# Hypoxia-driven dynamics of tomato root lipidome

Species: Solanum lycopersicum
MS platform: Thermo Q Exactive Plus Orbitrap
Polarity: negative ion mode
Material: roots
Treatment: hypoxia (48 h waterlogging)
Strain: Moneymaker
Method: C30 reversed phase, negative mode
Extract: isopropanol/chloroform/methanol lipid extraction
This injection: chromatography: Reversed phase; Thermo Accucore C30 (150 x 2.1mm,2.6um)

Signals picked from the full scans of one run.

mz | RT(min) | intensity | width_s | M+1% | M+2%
225.8971 | 37.88 | 5.2e4 | 28 | - | -
112.9806 | 37.93 | 3.2e5 | 50 | - | -
158.8920 | 37.96 | 1.0e5 | 19 | - | -
112.9715 | 37.96 | 6.6e4 | 10 | - | -
158.8920 | 38.07 | 8.0e4 | 8 | - | -
112.9874 | 38.15 | 2.5e5 | 149 | - | -
102.9553 | 38.15 | 8.8e4 | 292 | - | -
112.9883 | 38.18 | 3.0e5 | 444 | - | -
112.9456 | 38.20 | 2.9e5 | 21 | - | -
138.0184 | 38.23 | 4.0e5 | 31 | - | -
113.0226 | 38.26 | 3.8e5 | 6 | - | -
187.9410 | 38.34 | 1.3e5 | 11 | - | -
496.1889 | 38.34 | 7.7e4 | 206 | - | -
229.9369 | 38.34 | 7.5e4 | 35 | - | -
249.9780 | 38.37 | 3.1e5 | 514 | - | -
179.0552 | 38.37 | 6.0e4 | 41 | - | -
238.9319 | 38.39 | 4.4e5 | 36 | - | -
232.9296 | 38.39 | 3.6e5 | 50 | - | -
204.9398 | 38.39 | 3.5e5 | 349 | - | -
114.9326 | 38.39 | 3.1e5 | 5 | - | -
235.9307 | 38.39 | 2.7e5 | 11 | - | -
202.9390 | 38.39 | 2.6e5 | 271 | - | -
201.9402 | 38.39 | 2.4e5 | 342 | - | -
198.9411 | 38.39 | 2.4e5 | 237 | - | -
452.9228 | 38.39 | 2.0e5 | 8 | - | -
127.0363 | 38.39 | 1.6e5 | 10 | - | -
200.9394 | 38.39 | 1.5e5 | 227 | - | -
520.9100 | 38.39 | 1.3e5 | 256 | - | -
203.9403 | 38.39 | 1.3e5 | 297 | - | -
206.9419 | 38.39 | 1.2e5 | 391 | - | -
303.9136 | 38.39 | 1.0e5 | 6 | - | -
583.1365 | 38.39 | 1.0e5 | 13 | - | -
157.0108 | 38.39 | 7.7e4 | 11 | - | -
306.9192 | 38.39 | 6.4e4 | 18 | - | -
176.8867 | 38.39 | 5.5e4 | 21 | - | -
117.9176 | 38.42 | 2.9e5 | 6 | - | -
113.0237 | 38.42 | 2.8e5 | 23 | - | -
195.9914 | 38.42 | 2.7e5 | 8 | - | -
332.9219 | 38.42 | 2.0e5 | 5 | - | -
328.9038 | 38.42 | 1.5e5 | 5 | - | -
400.9093 | 38.42 | 1.3e5 | 5 | - | -
196.9462 | 38.42 | 1.1e5 | 6 | - | -
164.9465 | 38.42 | 7.5e4 | 8 | - | -
130.9564 | 38.42 | 7.3e4 | 10 | - | -
125.9275 | 38.45 | 3.2e5 | 6 | - | -
260.9162 | 38.45 | 3.1e5 | 10 | - | -
157.8999 | 38.45 | 2.9e5 | 10 | - | -
176.9123 | 38.45 | 2.1e5 | 19 | - | -
112.9444 | 38.45 | 1.5e5 | 6 | - | -
262.9116 | 38.45 | 1.1e5 | 13 | - | -
329.9015 | 38.45 | 1.1e5 | 8 | - | -
159.9819 | 38.45 | 8.9e4 | 14 | - | -
629.1261 | 38.45 | 8.7e4 | 8 | - | -
178.8875 | 38.45 | 5.8e4 | 26 | - | -
643.1786 | 38.45 | 4.9e4 | 29 | - | -
312.8363 | 38.47 | 4.7e5 | 5 | - | -
187.8880 | 38.47 | 4.7e5 | 18 | - | -
160.8916 | 38.47 | 3.6e5 | 30 | - | -
261.9141 | 38.47 | 3.2e5 | 11 | - | -
189.8882 | 38.47 | 2.8e5 | 24 | - | -
159.8928 | 38.47 | 2.7e5 | 133 | - | -
280.8983 | 38.47 | 1.9e5 | 5 | - | -
115.9591 | 38.47 | 1.9e5 | 16 | 14 | -
158.8921 | 38.47 | 1.9e5 | 24 | - | -
328.8103 | 38.47 | 1.8e5 | 6 | - | -
116.9675 | 38.47 | 1.8e5 | 14 | - | -
160.9901 | 38.47 | 1.7e5 | 16 | - | -
116.9307 | 38.47 | 1.4e5 | 8 | - | -
328.8311 | 38.47 | 1.3e5 | 5 | - | -
101.9399 | 38.47 | 1.2e5 | 53 | - | -
150.8884 | 38.47 | 1.2e5 | 18 | - | -
226.9624 | 38.47 | 1.1e5 | 11 | - | -
158.9664 | 38.47 | 8.2e4 | 10 | - | -
132.9271 | 38.47 | 6.6e4 | 10 | - | -
229.9056 | 38.47 | 5.9e4 | 10 | - | -
295.0063 | 38.47 | 5.7e4 | 32 | - | -
142.8969 | 38.47 | 5.2e4 | 19 | - | -
417.8758 | 38.50 | 4.9e5 | 46 | 32 | -
335.8560 | 38.50 | 4.7e5 | 14 | - | -
162.8924 | 38.50 | 4.3e5 | 42 | - | -
188.8869 | 38.50 | 4.2e5 | 22 | - | -
184.8889 | 38.50 | 4.1e5 | 16 | - | -
235.0847 | 38.50 | 3.9e5 | 13 | - | -
332.8550 | 38.50 | 3.0e5 | 16 | - | -
118.9350 | 38.50 | 2.9e5 | 30 | - | -
192.8896 | 38.50 | 2.7e5 | 16 | - | -
118.9314 | 38.50 | 2.6e5 | 22 | - | -
101.9227 | 38.50 | 2.5e5 | 30 | - | -
186.8872 | 38.50 | 2.4e5 | 21 | - | -
246.8235 | 38.50 | 2.3e5 | 11 | - | -
116.9315 | 38.50 | 2.1e5 | 18 | - | -
275.8955 | 38.50 | 1.9e5 | 11 | - | -
164.8944 | 38.50 | 1.8e5 | 29 | - | -
161.8930 | 38.50 | 1.7e5 | 29 | - | -
161.9176 | 38.50 | 1.6e5 | 18 | - | -
243.8239 | 38.50 | 1.5e5 | 11 | - | -
240.8249 | 38.50 | 1.2e5 | 14 | - | -
115.9405 | 38.50 | 1.2e5 | 18 | - | -
243.9057 | 38.50 | 1.1e5 | 8 | - | -
161.8846 | 38.50 | 9.7e4 | 14 | - | -
158.9229 | 38.50 | 9.4e4 | 10 | - | -
144.9586 | 38.50 | 9.2e4 | 22 | - | -
290.8657 | 38.50 | 8.5e4 | 11 | - | -
222.0303 | 38.50 | 8.4e4 | 18 | - | -
159.0391 | 38.50 | 7.2e4 | 14 | - | -
102.9364 | 38.50 | 6.6e4 | 32 | - | -
248.8256 | 38.50 | 6.2e4 | 13 | - | -
302.8649 | 38.50 | 5.7e4 | 8 | - | -
143.8978 | 38.50 | 5.6e4 | 21 | - | -
210.8480 | 38.50 | 5.5e4 | 29 | - | -
287.9037 | 38.50 | 5.3e4 | 11 | - | -
240.9110 | 38.50 | 5.3e4 | 13 | - | -
298.8669 | 38.50 | 5.2e4 | 18 | - | -
158.8851 | 38.50 | 5.1e4 | 26 | - | -
172.8888 | 38.50 | 5.0e4 | 21 | - | -
330.8570 | 38.53 | 4.9e5 | 16 | - | -
198.8637 | 38.53 | 3.7e5 | 33 | - | -
236.0825 | 38.53 | 3.6e5 | 14 | 10 | -
156.8937 | 38.53 | 3.4e5 | 22 | - | -
260.8990 | 38.53 | 3.2e5 | 35 | - | -
134.9205 | 38.53 | 3.2e5 | 10 | - | -
228.8534 | 38.53 | 3.1e5 | 25 | - | -
116.9237 | 38.53 | 2.2e5 | 29 | - | -
115.9152 | 38.53 | 2.1e5 | 35 | - | -
115.8787 | 38.53 | 2.0e5 | 19 | - | -
202.8567 | 38.53 | 1.9e5 | 24 | - | -
307.9041 | 38.53 | 1.2e5 | 41 | - | -
237.0803 | 38.53 | 1.2e5 | 14 | - | -
260.8436 | 38.53 | 1.1e5 | 13 | - | -
244.8229 | 38.53 | 1.1e5 | 13 | - | -
146.8974 | 38.53 | 9.5e4 | 16 | - | -
115.9137 | 38.53 | 8.4e4 | 18 | - | -
307.8808 | 38.53 | 8.4e4 | 48 | - | -
306.9065 | 38.53 | 8.2e4 | 14 | - | -
245.8240 | 38.53 | 7.5e4 | 10 | - | -
104.9275 | 38.53 | 7.4e4 | 6 | - | -
299.7764 | 38.53 | 7.3e4 | 14 | - | -
242.8541 | 38.53 | 7.2e4 | 13 | - | -
103.9297 | 38.53 | 7.2e4 | 10 | - | -
202.9283 | 38.53 | 7.0e4 | 11 | - | -
415.8813 | 38.53 | 6.6e4 | 43 | - | -
194.8825 | 38.53 | 5.5e4 | 22 | - | -
178.0400 | 38.53 | 5.1e4 | 19 | - | -
193.8787 | 38.53 | 5.1e4 | 16 | - | -
144.0655 | 38.55 | 2.5e5 | 16 | - | -
148.9379 | 38.55 | 2.1e5 | 13 | - | -
115.9150 | 38.55 | 2.1e5 | 10 | - | -
193.0375 | 38.55 | 2.0e5 | 24 | - | -
193.9306 | 38.55 | 1.6e5 | 27 | 24 | -
116.8859 | 38.55 | 1.6e5 | 21 | - | -
160.9779 | 38.55 | 1.4e5 | 11 | - | -
144.9160 | 38.55 | 1.3e5 | 38 | - | -
116.9229 | 38.55 | 1.2e5 | 30 | - | -
229.8536 | 38.55 | 1.1e5 | 19 | - | -
193.0274 | 38.55 | 1.1e5 | 13 | - | -
158.9676 | 38.55 | 9.7e4 | 51 | - | -
158.9091 | 38.55 | 7.7e4 | 19 | - | -
132.8724 | 38.55 | 6.5e4 | 21 | - | -
140.8987 | 38.55 | 5.8e4 | 16 | - | -
344.8513 | 38.55 | 5.8e4 | 29 | - | -
150.9392 | 38.55 | 5.5e4 | 35 | - | -
162.9157 | 38.55 | 5.1e4 | 18 | - | -
106.9170 | 38.58 | 1.5e5 | 29 | - | -
272.9012 | 38.58 | 9.7e4 | 11 | - | -
195.0327 | 38.58 | 8.6e4 | 30 | - | -
195.9236 | 38.58 | 7.5e4 | 56 | - | -
201.8488 | 38.58 | 6.1e4 | 66 | - | -
150.9900 | 38.61 | 9.8e4 | 45 | - | -
144.9776 | 38.61 | 8.3e4 | 19 | - | -
132.9792 | 38.61 | 7.3e4 | 18 | - | -
192.8819 | 38.61 | 5.6e4 | 16 | - | -
147.0652 | 38.61 | 5.2e4 | 77 | - | -
102.9321 | 38.63 | 1.2e5 | 41 | - | -
112.9978 | 38.63 | 9.4e4 | 19 | - | -
300.7842 | 38.63 | 8.4e4 | 33 | - | -
390.8704 | 38.63 | 7.8e4 | 29 | - | -
199.8824 | 38.63 | 7.5e4 | 30 | - | -
144.9312 | 38.63 | 5.4e4 | 30 | - | -
194.8776 | 38.63 | 5.3e4 | 13 | - | -
144.9283 | 38.66 | 1.3e5 | 35 | - | -
358.8261 | 38.66 | 1.3e5 | 43 | - | -
144.9271 | 38.66 | 1.1e5 | 34 | - | -
115.0387 | 38.66 | 8.6e4 | 418 | - | -
132.9149 | 38.66 | 7.0e4 | 21 | - | -
198.8846 | 38.66 | 5.9e4 | 41 | - | -
419.8755 | 38.66 | 5.9e4 | 19 | - | -
212.8490 | 38.66 | 5.6e4 | 41 | - | -
359.8264 | 38.66 | 5.2e4 | 16 | - | -
148.9379 | 38.69 | 2.0e5 | 19 | - | -
195.9304 | 38.69 | 9.5e4 | 27 | - | -
214.8588 | 38.74 | 1.2e5 | 41 | - | -
196.8846 | 38.74 | 5.6e4 | 22 | - | -
115.9262 | 38.74 | 5.1e4 | 43 | - | -
362.8755 | 38.77 | 1.8e5 | 51 | - | -
103.9298 | 38.77 | 7.7e4 | 32 | - | -
113.0231 | 38.79 | 1.4e5 | 11 | - | -
116.9682 | 38.79 | 1.2e5 | 67 | - | -
144.9791 | 38.79 | 1.1e5 | 38 | - | -
115.9597 | 38.82 | 1.8e5 | 29 | - | -
116.9314 | 38.82 | 1.2e5 | 47 | - | -
159.0393 | 38.85 | 6.3e4 | 80 | - | -
112.9884 | 38.87 | 5.6e4 | 17 | - | -
112.9977 | 38.90 | 8.9e4 | 61 | - | -
130.9277 | 38.95 | 4.8e5 | 17 | - | -
144.9786 | 38.95 | 1.1e5 | 49 | - | -
132.9717 | 38.95 | 5.9e4 | 30 | - | -
115.9154 | 39.03 | 1.7e5 | 18 | - | -
144.9175 | 39.14 | 1.2e5 | 43 | - | -
178.9481 | 39.14 | 5.8e4 | 52 | - | -
322.8868 | 39.14 | 5.6e4 | 47 | - | -
130.9277 | 39.19 | 4.1e5 | 19 | - | -
189.9306 | 39.22 | 6.9e4 | 56 | - | -
323.8846 | 39.22 | 6.5e4 | 68 | - | -
115.9151 | 39.24 | 1.6e5 | 30 | - | -
144.9162 | 39.24 | 1.1e5 | 83 | - | -
116.8864 | 39.24 | 8.4e4 | 24 | - | -
158.9107 | 39.27 | 5.2e4 | 41 | - | -
197.8071 | 39.35 | 5.1e4 | 5 | - | -
117.9237 | 39.38 | 2.0e5 | 6 | - | -
115.9605 | 39.38 | 1.4e5 | 27 | - | -
144.9282 | 39.43 | 1.1e5 | 24 | - | -
158.9814 | 39.43 | 5.9e4 | 14 | - | -
112.9883 | 39.43 | 5.6e4 | 23 | - | -
115.9154 | 39.56 | 1.5e5 | 40 | - | -
115.9158 | 39.58 | 1.4e5 | 14 | - | -
112.9799 | 39.60 | 5.0e4 | 16 | - | -
116.9311 | 39.62 | 7.7e4 | 51 | - | -
158.9815 | 39.62 | 5.0e4 | 19 | - | -
115.8781 | 39.64 | 1.2e5 | 12 | - | -
117.9237 | 39.75 | 1.9e5 | 61 | - | -
100.9245 | 39.87 | 4.5e5 | 41 | - | -
148.9379 | 39.87 | 1.7e5 | 41 | - | -
116.9237 | 39.87 | 1.0e5 | 64 | - | -
158.9680 | 39.89 | 5.8e4 | 32 | - | -
112.9803 | 39.89 | 5.4e4 | 28 | - | -
130.9277 | 39.97 | 3.9e5 | 51 | - | -
116.9684 | 39.99 | 8.4e4 | 88 | - | -
201.1125 | 40.01 | 1.9e5 | 6 | - | -
112.9978 | 40.01 | 1.4e5 | 9 | - | -
116.9314 | 40.01 | 7.9e4 | 45 | - | -
146.0527 | 40.01 | 7.2e4 | 6 | - | -
144.9283 | 40.04 | 9.7e4 | 48 | - | -
115.9152 | 40.07 | 1.4e5 | 41 | - | -
158.9675 | 40.07 | 5.5e4 | 29 | - | -
112.9881 | 40.21 | 5.0e4 | 38 | - | -
144.9271 | 40.25 | 8.2e4 | 33 | - | -
130.9277 | 40.29 | 3.7e5 | 23 | - | -
146.9215 | 40.31 | 4.9e5 | 17 | - | -
113.0231 | 40.34 | 1.4e5 | 17 | - | -
112.9977 | 40.34 | 1.1e5 | 14 | - | -
144.9791 | 40.34 | 8.7e4 | 21 | - | -
127.0388 | 40.34 | 8.7e4 | 23 | - | -
144.9163 | 40.36 | 9.8e4 | 21 | - | -
148.9379 | 40.39 | 1.6e5 | 22 | - | -
115.9595 | 40.39 | 1.4e5 | 28 | - | -
132.9271 | 40.39 | 5.6e4 | 20 | - | -
146.9220 | 40.41 | 4.8e5 | 23 | - | -
115.9154 | 40.47 | 1.3e5 | 36 | - | -
112.9882 | 40.57 | 6.1e4 | 42 | - | -
197.8072 | 40.64 | 1.5e5 | 7 | - | -
115.9153 | 40.64 | 1.4e5 | 24 | - | -
195.8101 | 40.64 | 1.1e5 | 6 | - | -
116.9237 | 40.67 | 9.1e4 | 25 | - | -
137.8906 | 40.67 | 5.9e4 | 22 | - | -
158.9675 | 40.67 | 5.0e4 | 15 | - | -
197.8072 | 40.81 | 1.9e5 | 7 | - | -
195.8101 | 40.81 | 1.7e5 | 7 | - | -
199.8043 | 40.81 | 9.2e4 | 7 | - | -
205.8390 | 40.81 | 8.9e4 | 9 | - | -
170.8323 | 40.81 | 6.9e4 | 9 | - | -
319.8171 | 40.81 | 6.8e4 | 9 | - | -
144.9794 | 40.86 | 8.7e4 | 17 | - | -
